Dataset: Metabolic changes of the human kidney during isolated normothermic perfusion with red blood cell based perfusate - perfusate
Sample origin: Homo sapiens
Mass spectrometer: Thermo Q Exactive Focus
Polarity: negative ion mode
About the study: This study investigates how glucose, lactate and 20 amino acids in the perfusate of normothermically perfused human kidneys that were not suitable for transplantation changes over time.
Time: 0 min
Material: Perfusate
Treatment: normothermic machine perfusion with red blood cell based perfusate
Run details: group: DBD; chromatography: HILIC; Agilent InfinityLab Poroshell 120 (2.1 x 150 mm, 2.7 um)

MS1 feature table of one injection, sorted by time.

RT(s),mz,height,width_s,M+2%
67,350.124,4.3e4,4,-
67,381.231,3.6e4,4,-
68,353.200,1.1e5,4,-
68,206.929,1.1e5,4,-
68,188.986,5.9e4,4,-
68,167.057,3.1e4,68,-
68,208.926,7.4e4,4,-
69,183.005,5.6e4,4,-
69,397.226,4.8e4,3,-
69,134.080,3.5e4,70,-
70,297.153,2.1e5,5,-
70,182.009,1.5e5,4,-
70,172.991,4.6e4,4,-
71,369.174,3.6e4,3,-
72,157.872,8.9e4,5,-
72,101.981,5.1e4,68,-
73,155.874,1.8e5,5,-
73,179.918,3.5e4,4,-
73,283.110,3.2e4,4,-
74,695.310,2.3e5,18,8
75,238.077,2.1e5,5,-
75,431.087,1.6e5,16,-
76,91.022,1.0e5,3,-
76,96.986,7.4e4,5,-
76,239.085,4.8e4,4,-
77,388.155,4.9e4,5,-
77,179.056,4.7e4,15,-
78,275.132,3.0e4,3,-
78,359.083,2.8e4,4,-
78,91.022,1.6e5,5,-
78,367.212,9.7e4,5,-
78,253.075,4.2e4,13,-
78,129.019,2.8e4,67,-
78,221.104,2.2e5,72,-
78,373.099,3.2e4,5,-
79,368.081,4.3e4,61,-
79,207.139,1.2e5,6,-
79,206.163,4.9e4,16,-
79,196.025,3.2e4,3,-
79,452.072,3.0e4,4,-
80,299.080,1.1e5,4,-
80,151.026,8.9e4,61,-
80,415.306,7.9e4,12,-
80,417.322,7.6e4,12,-
80,130.957,4.0e4,63,-
80,389.290,1.4e5,12,-
80,166.015,3.2e4,7,-
80,192.067,5.1e4,10,-
81,141.011,1.6e5,11,30
81,152.986,8.2e4,3,-
81,364.055,3.2e4,67,-
83,153.103,5.1e4,6,-
83,213.124,2.9e4,5,-
83,176.983,1.3e5,71,-
83,169.050,1.2e5,13,-
83,158.061,6.4e4,9,-
84,445.199,3.4e4,4,-
84,259.137,4.1e4,5,-
85,250.054,2.1e5,3,-
85,258.035,3.5e4,4,-
85,226.061,1.1e5,7,-
85,331.264,1.0e5,6,-
85,299.201,4.3e4,4,-
85,390.294,3.0e4,10,-
85,159.869,2.8e4,5,-
85,329.248,1.7e5,6,-
85,235.120,6.9e4,70,-
85,267.127,3.6e4,3,-
85,179.918,3.1e4,7,-
86,309.279,1.8e5,6,-
86,161.108,1.1e5,72,-
86,120.035,7.9e4,73,-
86,137.072,7.5e4,73,-
86,211.046,7.0e4,7,-
86,192.078,4.4e4,70,-
86,153.992,3.1e4,27,-
86,144.045,1.8e5,11,-
86,96.986,9.6e4,13,-
86,189.861,4.5e4,17,-
86,232.059,5.0e4,5,-
86,253.143,3.1e4,4,-
87,301.060,7.4e4,6,-
87,242.038,5.8e4,6,-
87,213.964,4.2e4,13,-
87,196.910,3.3e4,65,-
87,307.263,1.1e5,6,-
87,146.025,8.9e4,72,-
87,306.251,6.5e4,5,-
87,363.251,5.7e4,4,-
87,432.087,4.8e4,8,-
87,359.083,4.7e4,5,-
87,357.067,3.3e4,6,-
87,163.840,3.2e4,12,-
87,445.085,1.3e5,17,-
87,294.183,6.6e4,4,-
87,181.035,6.0e4,9,-
87,208.926,5.2e4,14,-
87,127.076,3.6e4,6,-
87,598.129,3.5e4,2,-
87,287.044,3.4e4,2,-
87,367.246,3.4e4,2,-
87,399.220,3.4e4,3,-
88,187.007,2.4e5,12,-
88,341.269,1.2e5,5,-
88,119.947,7.9e4,61,-
88,295.264,7.1e4,5,-
88,447.296,4.1e4,3,-
88,128.950,4.1e4,7,-
88,222.108,3.3e4,6,-
88,332.915,3.1e4,5,-
88,121.944,3.1e4,44,-
88,377.236,2.1e5,4,-
88,372.065,1.0e5,7,-
88,246.075,7.4e4,2,-
88,330.918,6.1e4,18,-
88,361.235,4.7e4,3,-
88,449.312,4.5e4,3,-
88,243.036,4.5e4,4,-
88,258.921,3.7e4,7,-
88,343.284,2.5e5,4,63
88,311.295,2.4e5,6,-
88,301.217,2.2e5,5,-
88,337.236,1.7e5,3,-
88,329.269,1.6e5,4,-
88,375.220,1.6e5,4,-
88,343.265,9.6e4,4,-
88,365.267,8.3e4,5,-
88,257.939,7.8e4,68,-
88,325.238,7.7e4,5,-
88,152.986,7.6e4,7,-
88,341.249,7.2e4,3,-
88,131.061,7.0e4,6,-
88,397.368,6.9e4,5,-
88,367.358,6.7e4,8,-
88,272.187,6.7e4,4,-
88,297.279,6.7e4,5,-
88,250.145,6.5e4,27,-
88,339.326,6.2e4,5,-
88,321.202,5.6e4,2,-
88,565.520,5.5e4,2,-
88,383.189,5.1e4,2,-
88,198.954,4.2e4,63,-
89,380.032,1.4e5,3,-
89,119.061,1.0e5,74,-
89,539.504,9.6e4,2,-
89,357.937,9.0e4,7,-
89,355.158,8.6e4,2,-
89,411.384,8.2e4,6,-
89,537.488,7.3e4,2,-
89,164.091,7.3e4,27,-
89,188.986,6.8e4,12,-
89,454.051,4.7e4,11,-
89,117.919,4.3e4,6,-
89,147.056,4.1e4,8,-
89,390.076,3.2e4,4,-
89,138.987,2.9e4,65,-
89,301.238,2.5e5,3,-
89,233.154,1.7e5,78,-
89,511.473,1.5e5,2,-
89,125.061,8.6e4,12,-
89,359.047,8.3e4,4,-
89,421.280,7.1e4,2,-
89,171.831,6.8e4,65,-
89,162.056,4.5e4,9,-
89,122.033,3.9e4,13,-
89,301.005,2.5e5,2,-
89,225.025,2.2e5,11,-
89,315.057,2.1e5,5,-
89,301.022,2.0e5,3,-
89,375.024,1.8e5,2,-
89,298.046,1.6e5,6,-
89,420.419,1.6e5,2,-
89,349.352,1.5e5,2,-
89,387.097,1.3e5,4,-
89,138.019,1.3e5,25,-
89,317.054,1.2e5,3,-
89,240.132,1.2e5,3,-
89,509.604,1.1e5,1,-
89,239.202,1.1e5,3,-
89,536.626,1.1e5,2,-
89,358.992,8.9e4,3,-
89,507.030,8.4e4,2,-
89,270.399,7.9e4,2,-
89,357.013,7.9e4,4,-
89,304.212,7.9e4,4,-
89,206.929,7.6e4,14,-
89,534.610,7.4e4,1,-
89,521.082,7.2e4,4,-
89,239.023,6.8e4,5,-
89,441.395,6.6e4,3,-
89,242.056,6.2e4,7,-
89,171.012,6.0e4,2,-
89,338.239,5.4e4,1,-
89,161.072,5.2e4,24,-
90,508.743,2.3e5,2,-
90,225.186,2.2e5,2,-
90,313.238,1.5e5,2,-
90,169.834,1.5e5,67,-
90,538.642,1.4e5,2,-
90,195.139,1.3e5,3,-
